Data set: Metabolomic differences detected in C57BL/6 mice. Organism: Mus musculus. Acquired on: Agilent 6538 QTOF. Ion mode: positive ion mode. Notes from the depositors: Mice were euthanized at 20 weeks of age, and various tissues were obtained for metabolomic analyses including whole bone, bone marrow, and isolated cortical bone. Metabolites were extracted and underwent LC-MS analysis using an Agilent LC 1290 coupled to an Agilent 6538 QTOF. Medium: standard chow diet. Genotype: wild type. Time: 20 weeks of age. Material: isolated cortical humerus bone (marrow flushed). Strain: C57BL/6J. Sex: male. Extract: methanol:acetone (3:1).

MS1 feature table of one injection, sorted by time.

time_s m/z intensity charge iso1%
193 250.950 1.6e3 - -
193 940.804 1.3e3 - -
194 553.300 5.2e3 - -
194 160.132 4.4e3 - -
194 598.391 3.7e3 2 100
194 787.831 3.1e3 - -
194 252.025 2.9e3 - -
194 213.139 2.5e3 - -
194 584.377 2.1e3 - -
194 128.104 1.9e3 - -
194 639.861 1.9e3 - -
194 872.802 1.8e3 - -
194 311.923 1.7e3 - -
194 437.867 1.5e3 - -
194 614.371 1.5e3 2 106
194 618.343 1.4e3 - -
194 1143.751 1.2e3 - -
195 420.212 2.3e3 - -
195 279.090 2.2e3 - -
195 777.799 1.9e3 - -
195 913.777 1.8e3 - -
197 147.087 6.3e3 - -
197 582.302 6.1e3 1 51
197 671.337 5.3e3 1 38
197 567.336 5.2e3 - -
197 719.843 4.2e3 - -
197 592.357 2.8e3 2 97
197 923.803 2.4e3 - -
197 641.825 2.3e3 - -
197 589.812 2.3e3 - -
197 940.789 1.6e3 - -
197 1160.733 1.3e3 - -
198 540.878 6.8e3 - -
198 498.891 6.4e3 - -
198 144.977 4.6e3 - -
198 990.783 2.8e3 - -
198 761.829 2.6e3 - -
198 571.843 2.6e3 - -
198 687.309 2.6e3 - -
198 639.360 2.4e3 - -
198 600.860 2.3e3 - -
198 611.323 2.3e3 - -
198 139.910 1.9e3 - -
198 965.785 1.8e3 - -
198 1110.773 1.7e3 - -
198 259.108 1.7e3 - -
198 608.309 1.7e3 - -
198 725.789 1.6e3 - -
198 281.991 1.5e3 - -
198 1253.714 1.3e3 - -
199 776.790 3.2e3 - -
199 608.969 2.9e3 - -
199 127.118 2.8e3 - -
199 282.271 2.7e3 - -
199 462.862 2.7e3 - -
199 647.343 2.7e3 2 68
199 289.155 2.0e3 - -
199 1049.760 1.9e3 - -
199 489.882 1.9e3 - -
199 1059.776 1.9e3 - -
199 1091.738 1.8e3 1 71
199 1194.743 1.6e3 - -
199 1084.777 1.5e3 - -
199 928.744 1.5e3 - -
199 1152.759 1.3e3 - -
199 175.952 1.2e3 - -
199 1134.732 1.1e3 - -
201 596.826 6.6e3 2 60
201 404.912 5.8e3 - -
201 174.934 5.1e3 - -
201 692.827 4.6e3 - -
201 770.841 4.6e3 - -
201 760.812 4.5e3 - -
201 541.388 4.1e3 - -
201 514.872 3.6e3 - -
201 559.304 3.5e3 - -
201 906.814 3.4e3 - -
201 651.855 3.3e3 - -
201 1006.762 2.4e3 - -
201 503.297 2.3e3 - -
201 669.357 2.1e3 - -
201 948.802 2.0e3 - -
201 820.792 2.0e3 - -
201 667.837 1.9e3 - -
201 585.866 1.9e3 2 86
201 504.843 1.6e3 - -
201 903.755 1.5e3 - -
201 242.277 1.4e3 - -
202 336.918 6.7e3 - -
202 131.959 6.3e3 - -
202 164.139 5.9e3 - -
202 446.879 5.9e3 - -
202 854.809 4.5e3 1 67
202 650.843 3.9e3 - -
202 871.798 3.1e3 - -
202 802.797 3.1e3 - -
202 964.778 2.7e3 - -
202 558.301 2.5e3 - -
202 1007.771 2.5e3 - -
202 181.128 1.8e3 - -
202 1033.777 1.7e3 - -
202 1168.734 1.4e3 - -
202 1185.730 1.3e3 1 97
202 1262.721 1.3e3 - -
202 1090.731 1.3e3 - -
203 556.856 5.9e3 - -
203 718.835 5.9e3 - -
203 702.859 5.6e3 - -
203 609.244 5.3e3 1 40
203 582.856 5.1e3 - -
203 786.826 4.5e3 - -
203 541.841 4.2e3 - -
203 514.864 3.7e3 - -
203 922.797 3.7e3 - -
203 258.896 3.3e3 - -
203 938.773 2.9e3 1 88
203 803.813 2.8e3 - -
203 547.263 2.7e3 - -
203 641.833 2.4e3 - -
203 394.876 2.4e3 - -
203 661.256 2.3e3 - -
203 980.762 2.3e3 1 92
203 244.921 2.1e3 - -
203 955.765 2.1e3 - -
203 751.803 1.9e3 - -
203 1126.763 1.9e3 - -
203 118.968 1.8e3 - -
203 1100.756 1.7e3 - -
203 1076.779 1.6e3 - -
203 1210.724 1.5e3 1 103
203 531.857 1.5e3 - -
203 611.822 1.5e3 - -
203 731.337 1.5e3 - -
203 189.134 1.4e3 - -
203 1117.749 1.4e3 - -
203 1279.716 1.4e3 - -
203 286.947 1.4e3 - -
205 624.837 6.4e3 - -
205 106.948 6.2e3 - -
205 176.141 5.8e3 - -
205 572.833 5.6e3 - -
205 472.898 5.3e3 - -
205 352.897 5.1e3 - -
205 634.865 4.4e3 - -
205 744.839 3.9e3 - -
205 604.318 3.8e3 1 37
205 245.133 3.6e3 - -
205 133.956 3.4e3 - -
205 620.402 3.3e3 - -
205 896.791 3.1e3 - -
205 709.819 3.0e3 - -
205 599.846 3.0e3 - -
205 640.812 2.7e3 - -
205 557.874 2.6e3 - -
205 666.822 2.3e3 - -
205 1074.751 2.3e3 1 77
205 561.288 2.1e3 - -
205 1058.770 2.1e3 - -
205 1048.741 2.0e3 - -
205 421.896 2.0e3 - -
205 954.748 1.8e3 - -
205 897.805 1.8e3 - -
205 1143.739 1.7e3 - -
205 1228.714 1.4e3 - -
205 930.772 1.3e3 - -
205 1178.754 1.3e3 - -
206 306.078 7.4e3 - -
206 676.854 5.3e3 - -
206 838.824 4.9e3 - -
206 488.867 4.7e3 - -
206 447.894 4.2e3 - -
206 625.854 3.7e3 - -
206 828.802 3.4e3 - -
206 553.807 3.4e3 - -
206 578.306 3.3e3 - -
206 693.843 3.3e3 - -
206 870.787 3.2e3 - -
206 734.812 3.1e3 - -
206 708.800 3.0e3 - -
206 464.030 2.9e3 - -
206 912.769 2.8e3 - -
206 1032.766 2.6e3 - -
206 845.792 2.3e3 - -
206 886.763 2.2e3 1 89
206 580.315 2.2e3 - -
206 844.777 2.1e3 - -
206 880.813 2.0e3 - -
206 829.824 1.8e3 - -
206 395.886 1.8e3 - -
206 1065.641 1.8e3 - -
206 369.178 1.7e3 - -
206 1116.726 1.5e3 - -
206 1158.710 1.4e3 1 104
208 603.335 5.9e3 2 60
208 565.275 3.5e3 - -
208 600.323 3.2e3 - -
208 463.873 2.6e3 - -
208 563.845 2.5e3 - -
208 642.415 1.9e3 - -
208 971.735 1.4e3 - -
